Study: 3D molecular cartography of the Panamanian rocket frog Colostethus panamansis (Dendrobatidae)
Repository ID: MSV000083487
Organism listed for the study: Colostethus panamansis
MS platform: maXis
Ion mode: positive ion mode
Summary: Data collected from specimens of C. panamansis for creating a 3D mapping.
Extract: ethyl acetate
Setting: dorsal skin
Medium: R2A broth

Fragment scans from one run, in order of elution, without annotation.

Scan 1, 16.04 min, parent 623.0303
{"peaks": [[269.9357, 5], [289.9431, 7], [290.9281, 5], [331.9527, 11], [351.9598, 8], [353.9583, 5], [393.9709, 23], [413.9767, 13], [415.9733, 12], [455.9879, 20], [457.9861, 6], [475.9927, 19], [477.9890, 39], [478.9873, 5], [540.0070, 86], [541.0082, 13], [558.0180, 29], [623.0322, 100]]}

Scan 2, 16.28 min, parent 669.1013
{"peaks": [[112.0506, 25], [130.0476, 10], [137.0659, 7], [142.0872, 9], [152.0551, 12], [208.0719, 9], [247.1139, 8], [327.0609, 8], [435.0807, 7], [453.4754, 12], [466.0981, 7], [556.9990, 6], [564.1074, 7], [582.6811, 8], [584.5172, 7], [622.0305, 100], [625.9476, 7], [626.9504, 7]]}

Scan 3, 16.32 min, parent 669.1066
{"peaks": [[112.0515, 16], [129.0723, 10], [149.0413, 8], [152.0596, 12], [153.0561, 8], [168.0824, 10], [282.9366, 7], [355.1234, 8], [389.1082, 7], [540.0041, 8], [556.1120, 7], [565.1937, 7], [570.5924, 7], [586.1156, 7], [621.9172, 7], [622.0248, 100], [623.0340, 8], [650.0206, 7]]}

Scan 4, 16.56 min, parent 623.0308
{"peaks": [[289.9424, 6], [291.9369, 5], [331.9532, 9], [351.9607, 9], [353.9552, 6], [373.9628, 5], [393.9696, 20], [413.9787, 11], [415.9715, 15], [455.9866, 17], [457.9838, 7], [475.9955, 23], [477.9902, 36], [540.0061, 88], [541.0074, 12], [558.0159, 31], [559.0173, 5], [623.0320, 100]]}

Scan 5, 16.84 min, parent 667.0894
{"peaks": [[112.0471, 7], [152.0566, 20], [191.0460, 4], [232.0183, 5], [243.0893, 5], [244.1311, 4], [264.9255, 4], [283.9954, 4], [289.8766, 6], [292.9754, 4], [340.8920, 4], [391.0811, 4], [456.0153, 5], [458.0435, 4], [474.0308, 5], [622.0315, 100], [623.0364, 14], [624.0226, 5]]}

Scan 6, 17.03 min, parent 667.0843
{"peaks": [[112.0522, 13], [145.0456, 12], [152.0585, 19], [171.0818, 6], [201.1243, 5], [225.8849, 6], [279.1469, 5], [341.9755, 4], [457.1363, 5], [460.8071, 4], [470.9621, 4], [472.0058, 5], [477.9893, 6], [540.0035, 7], [552.0053, 5], [622.0306, 100], [623.0266, 19], [624.0348, 4]]}

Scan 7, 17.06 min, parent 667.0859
{"peaks": [[109.0257, 6], [152.0571, 14], [215.9854, 5], [226.0905, 6], [234.8667, 6], [248.0748, 5], [330.0340, 5], [380.0132, 6], [400.8250, 5], [456.0128, 5], [460.9961, 6], [477.9890, 5], [519.0673, 5], [540.0555, 5], [558.0272, 5], [569.9642, 5], [622.0284, 100], [623.0490, 11]]}

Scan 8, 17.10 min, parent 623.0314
{"peaks": [[287.9462, 5], [289.9444, 7], [331.9530, 12], [333.9525, 5], [351.9613, 10], [353.9560, 6], [393.9709, 24], [413.9770, 14], [415.9723, 16], [455.9865, 17], [457.9836, 6], [475.9940, 23], [477.9881, 39], [478.9893, 5], [540.0052, 95], [541.0079, 12], [558.0173, 33], [623.0330, 100]]}

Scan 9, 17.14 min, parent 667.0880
{"peaks": [[152.0525, 15], [216.9865, 5], [270.0104, 5], [316.9099, 6], [420.7853, 7], [436.0938, 6], [439.0732, 4], [455.9833, 4], [468.8218, 4], [477.9791, 10], [508.7797, 4], [513.1953, 5], [540.0046, 8], [559.0278, 4], [601.9805, 5], [622.0306, 100], [623.0287, 8], [624.0190, 5]]}

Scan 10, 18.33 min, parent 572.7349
{"peaks": [[126.0561, 39], [128.0690, 13], [136.0633, 12], [138.0552, 100], [144.0692, 9], [168.0641, 39], [173.0914, 12], [186.0756, 21], [191.1038, 59], [204.0885, 13], [276.1049, 13], [301.1404, 11], [302.1338, 21], [320.1461, 60], [321.1487, 10], [329.1298, 12], [463.2016, 85], [464.2077, 26]]}

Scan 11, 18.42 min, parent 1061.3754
{"peaks": [[415.0909, 11], [416.0845, 4], [443.0980, 18], [444.0973, 4], [513.1774, 39], [514.1801, 13], [515.1931, 6], [531.1903, 100], [532.1920, 43], [533.1948, 14], [553.1565, 4], [1043.3585, 9]]}

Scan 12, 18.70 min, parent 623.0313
{"peaks": [[287.9464, 5], [289.9435, 6], [291.9394, 6], [311.9470, 5], [331.9556, 11], [351.9598, 9], [393.9710, 22], [413.9777, 15], [415.9725, 12], [455.9861, 21], [457.9794, 6], [475.9939, 24], [477.9895, 35], [478.9869, 5], [540.0052, 86], [541.0100, 11], [558.0159, 30], [623.0319, 100]]}

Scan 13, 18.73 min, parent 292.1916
{"peaks": [[98.0611, 11], [100.0236, 8], [122.0956, 8], [138.0562, 15], [140.0711, 20], [146.0248, 18], [148.0728, 9], [152.0681, 8], [166.0481, 34], [171.0938, 7], [178.0903, 12], [182.0760, 9], [184.0594, 100], [184.0941, 7], [185.0643, 8], [247.1521, 7], [249.1571, 8], [274.1661, 8]]}

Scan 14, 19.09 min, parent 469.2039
{"peaks": [[98.9856, 6], [117.9377, 8], [133.0884, 9], [136.0617, 8], [172.1070, 6], [173.0748, 8], [175.0169, 7], [183.0678, 7], [191.0678, 12], [242.2641, 6], [243.2134, 6], [289.7166, 7], [324.0423, 8], [325.0477, 6], [344.9787, 10], [423.1965, 14], [424.2015, 8], [469.2038, 100]]}

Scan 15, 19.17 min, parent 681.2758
{"peaks": [[145.0547, 7], [166.1480, 8], [235.9943, 6], [311.2103, 7], [335.2177, 9], [337.1118, 8], [353.2670, 8], [362.0972, 8], [378.2011, 6], [379.1728, 8], [495.2639, 7], [545.2675, 17], [591.2957, 15], [592.2823, 15], [607.3864, 10], [637.2757, 7], [679.4615, 10], [681.2767, 100]]}

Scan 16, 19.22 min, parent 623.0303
{"peaks": [[289.9413, 7], [329.9549, 4], [331.9513, 10], [349.9658, 4], [351.9592, 9], [353.9577, 5], [393.9701, 22], [395.9654, 4], [413.9760, 12], [415.9735, 13], [455.9878, 19], [457.9865, 4], [475.9937, 22], [477.9892, 37], [540.0070, 84], [541.0069, 10], [558.0159, 33], [623.0308, 100]]}

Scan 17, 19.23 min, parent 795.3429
{"peaks": [[112.0889, 3], [130.0542, 3], [171.0738, 3], [301.9819, 3], [308.0508, 3], [341.1479, 4], [364.0977, 3], [374.2236, 4], [395.1576, 2], [417.1617, 3], [559.1564, 3], [702.4841, 3], [705.3354, 10], [706.3594, 3], [749.3220, 3], [750.3505, 4], [793.4323, 3], [795.3384, 100]]}

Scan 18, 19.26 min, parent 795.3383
{"peaks": [[97.0631, 5], [115.0757, 7], [153.0993, 5], [158.0730, 6], [158.9799, 5], [209.0490, 5], [272.9814, 6], [273.1845, 6], [326.2158, 6], [334.0512, 5], [336.2368, 6], [345.1580, 5], [466.1318, 5], [513.0730, 6], [525.6275, 5], [705.3427, 10], [791.2869, 5], [795.3387, 100]]}

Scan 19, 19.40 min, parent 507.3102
{"peaks": [[95.0945, 9], [99.0615, 7], [109.0628, 7], [123.0436, 7], [145.0580, 19], [173.0110, 6], [180.0990, 7], [196.0933, 7], [239.2404, 16], [280.2559, 7], [280.2771, 8], [293.0546, 7], [308.2586, 100], [309.2657, 12], [320.0898, 6], [371.1760, 9], [383.2914, 21], [396.2571, 6]]}

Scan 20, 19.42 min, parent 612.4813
{"peaks": [[97.1053, 9], [109.0960, 8], [114.0521, 14], [115.0590, 8], [123.1190, 12], [131.0717, 8], [191.1053, 7], [209.1900, 54], [280.1028, 8], [322.2422, 35], [323.2427, 8], [340.2480, 100], [341.2462, 11], [358.2581, 23], [360.2685, 7], [439.2914, 9], [609.4512, 7], [610.4487, 10]]}

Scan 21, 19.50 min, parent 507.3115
{"peaks": [[99.0544, 14], [114.0601, 6], [115.0746, 6], [117.9974, 6], [145.0603, 8], [166.0868, 6], [185.1092, 5], [215.1274, 5], [308.2570, 100], [309.2636, 12], [337.2834, 5], [373.1859, 7], [383.0980, 5], [383.2875, 22], [384.2971, 7], [414.2584, 5], [444.3395, 7], [487.3085, 7]]}

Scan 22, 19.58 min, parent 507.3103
{"peaks": [[95.0859, 10], [99.0567, 12], [110.1087, 8], [145.0584, 23], [159.0443, 10], [166.0651, 8], [255.1805, 8], [280.2647, 13], [308.2583, 100], [309.2660, 41], [310.2552, 9], [345.1850, 11], [345.9799, 8], [371.1709, 8], [373.1984, 18], [383.2881, 56], [384.2939, 18], [505.3055, 11]]}

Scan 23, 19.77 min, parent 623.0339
{"peaks": [[269.9341, 7], [289.9436, 9], [331.9536, 9], [351.9612, 9], [353.9589, 6], [373.9635, 6], [393.9698, 22], [413.9763, 19], [415.9740, 15], [455.9855, 19], [457.9846, 8], [475.9937, 24], [477.9899, 33], [478.9924, 8], [540.0052, 93], [541.0106, 12], [558.0143, 35], [623.0302, 100]]}

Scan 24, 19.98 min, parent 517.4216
{"peaks": [[112.1214, 6], [125.0198, 7], [132.9796, 6], [133.1011, 5], [136.0415, 5], [149.0437, 5], [152.1489, 8], [177.1125, 6], [179.0633, 6], [193.0177, 5], [195.1744, 6], [236.9625, 5], [263.0517, 5], [267.1367, 5], [291.9335, 5], [348.1568, 6], [383.0027, 6], [517.4205, 100]]}

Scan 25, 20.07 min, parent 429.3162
{"peaks": [[107.0857, 5], [126.0933, 3], [132.9902, 4], [226.9557, 9], [270.1832, 3], [297.1376, 3], [298.1694, 7], [299.1866, 4], [333.2750, 4], [345.1501, 4], [361.2675, 3], [371.1641, 4], [371.2035, 3], [382.2473, 4], [387.1880, 4], [427.2453, 4], [427.3017, 12], [429.3155, 100]]}

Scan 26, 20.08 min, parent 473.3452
{"peaks": [[118.0819, 5], [135.0022, 5], [144.9303, 4], [168.9814, 6], [181.0822, 4], [214.0128, 5], [214.9893, 5], [231.0385, 5], [245.0480, 6], [267.0159, 5], [270.9827, 6], [289.1599, 5], [355.1389, 5], [408.3587, 4], [428.1144, 4], [459.2123, 5], [471.3228, 21], [473.3443, 100]]}

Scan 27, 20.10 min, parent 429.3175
{"peaks": [[131.0033, 6], [137.0271, 5], [158.9630, 15], [179.0876, 3], [203.1788, 3], [218.0753, 4], [245.0829, 5], [255.0264, 3], [258.1868, 4], [263.0977, 4], [298.1662, 9], [301.1688, 5], [371.1566, 4], [382.2339, 3], [391.2182, 3], [426.2574, 4], [427.2993, 9], [429.3165, 100]]}

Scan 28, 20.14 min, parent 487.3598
{"peaks": [[137.0190, 8], [147.0042, 6], [156.0212, 5], [158.9599, 9], [164.9987, 6], [175.0380, 6], [176.0675, 5], [216.9189, 24], [217.1992, 8], [220.0984, 5], [223.9841, 5], [226.9474, 13], [251.0224, 6], [335.2202, 5], [485.1057, 6], [485.3297, 5], [485.4245, 5], [487.3606, 100]]}

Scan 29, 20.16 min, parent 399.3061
{"peaks": [[132.9890, 11], [135.0037, 9], [136.0069, 7], [150.1278, 6], [188.1190, 6], [190.9415, 7], [204.0553, 6], [204.9876, 6], [205.0415, 15], [209.0765, 7], [223.0952, 8], [233.1094, 6], [243.0686, 7], [273.1525, 7], [336.2291, 14], [347.1729, 6], [397.2921, 21], [399.3090, 100]]}

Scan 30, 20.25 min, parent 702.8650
{"peaks": [[158.9638, 25], [226.9509, 100], [294.9384, 4], [362.9250, 20], [430.9157, 3], [563.5039, 5]]}

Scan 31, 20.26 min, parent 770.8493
{"peaks": [[158.9668, 13], [226.9512, 100], [227.9535, 3], [294.9363, 7], [362.9267, 23], [430.9168, 19]]}

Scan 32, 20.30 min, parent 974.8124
{"peaks": [[158.9647, 6], [226.9511, 100], [242.9232, 4], [294.9369, 13], [362.9281, 67], [363.9256, 5], [364.9260, 3], [430.9135, 56], [431.9214, 7], [498.9000, 22], [513.2343, 3], [566.8876, 26], [568.8723, 4], [634.8749, 6], [702.8580, 10]]}

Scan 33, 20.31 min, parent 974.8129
{"peaks": [[158.9653, 13], [226.9514, 100], [227.9547, 5], [242.9325, 3], [294.9384, 15], [362.9267, 54], [363.9305, 4], [404.9217, 4], [430.9126, 80], [431.9193, 7], [498.8982, 22], [566.8860, 23], [634.8771, 11], [702.8625, 8], [770.8714, 5]]}

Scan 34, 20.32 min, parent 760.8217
{"peaks": [[101.0722, 6], [158.9631, 14], [200.9498, 7], [204.0169, 4], [216.9217, 31], [217.9281, 5], [218.9189, 6], [225.0414, 5], [226.9522, 100], [294.9311, 4], [327.2340, 4], [352.8994, 27], [354.8925, 11], [362.9277, 11], [420.8848, 20], [422.8810, 5], [430.9077, 4], [535.9453, 4]]}

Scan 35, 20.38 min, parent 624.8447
{"peaks": [[158.9613, 5], [216.9220, 8], [226.9512, 10], [393.9737, 3], [477.9941, 4], [540.0024, 12], [558.0156, 4], [622.0291, 100], [623.0296, 23]]}

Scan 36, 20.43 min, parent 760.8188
{"peaks": [[140.0662, 14], [158.9664, 30], [216.9234, 86], [218.9179, 38], [226.9509, 100], [227.9566, 9], [285.0065, 7], [294.9472, 11], [352.8980, 29], [354.8911, 9], [362.9252, 13], [363.1334, 8], [367.0721, 8], [420.9010, 23], [422.8721, 8], [441.2406, 19], [488.8760, 9], [757.4902, 10]]}

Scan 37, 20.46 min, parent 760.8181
{"peaks": [[101.0712, 12], [149.1297, 8], [158.9686, 12], [167.9808, 9], [174.9453, 9], [195.0937, 6], [216.9162, 14], [226.9523, 100], [228.0753, 8], [242.9255, 10], [352.8998, 10], [363.9284, 7], [404.9213, 10], [420.8824, 14], [435.1943, 9], [441.2360, 11], [603.5402, 6], [617.5590, 8]]}

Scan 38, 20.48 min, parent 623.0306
{"peaks": [[204.9701, 5], [206.9655, 6], [291.9381, 5], [331.9532, 15], [351.9718, 8], [373.9616, 6], [393.9692, 19], [395.9636, 7], [413.9744, 11], [415.9738, 10], [455.9873, 15], [457.9888, 7], [475.9955, 21], [477.9878, 37], [540.0073, 89], [541.0113, 11], [558.0164, 31], [623.0325, 100]]}

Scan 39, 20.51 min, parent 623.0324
{"peaks": [[274.9289, 3], [287.9485, 4], [289.9428, 4], [331.9527, 9], [351.9623, 4], [393.9678, 14], [395.9684, 4], [411.9777, 4], [413.9785, 12], [415.9681, 9], [455.9887, 14], [457.9858, 4], [475.9916, 12], [477.9911, 23], [540.0047, 64], [541.0092, 9], [558.0189, 21], [623.0338, 100]]}

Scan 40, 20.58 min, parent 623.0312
{"peaks": [[269.9362, 8], [289.9372, 7], [331.9526, 13], [351.9608, 9], [373.9630, 6], [393.9712, 20], [395.9608, 5], [413.9778, 16], [415.9767, 12], [455.9874, 17], [457.9871, 7], [475.9979, 18], [477.9900, 35], [478.9905, 5], [540.0071, 92], [541.0092, 13], [558.0160, 31], [623.0326, 100]]}

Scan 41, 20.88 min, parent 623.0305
{"peaks": [[289.9422, 9], [290.9239, 5], [331.9531, 11], [351.9590, 7], [353.9562, 5], [373.9653, 5], [393.9695, 18], [395.9669, 5], [413.9751, 13], [415.9710, 12], [455.9881, 19], [475.9933, 23], [477.9885, 34], [478.9890, 5], [540.0053, 87], [541.0058, 11], [558.0172, 31], [623.0311, 100]]}

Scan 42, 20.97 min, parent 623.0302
{"peaks": [[289.9424, 8], [291.9398, 5], [331.9531, 14], [351.9609, 10], [353.9547, 5], [373.9651, 4], [393.9710, 24], [413.9783, 16], [415.9716, 11], [455.9867, 17], [457.9843, 6], [475.9925, 22], [477.9885, 31], [478.9862, 4], [540.0051, 89], [541.0090, 11], [558.0148, 32], [623.0306, 100]]}

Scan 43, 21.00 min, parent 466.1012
{"peaks": [[178.0710, 43], [190.0706, 24], [208.0819, 38], [213.0180, 7], [236.0748, 10], [237.0849, 14], [254.0882, 100], [255.0872, 7], [280.1490, 7], [287.9915, 7], [301.8091, 7], [333.3896, 7], [368.0478, 6], [381.0067, 8], [381.9374, 7], [404.0711, 7], [405.8806, 8], [430.7370, 6]]}
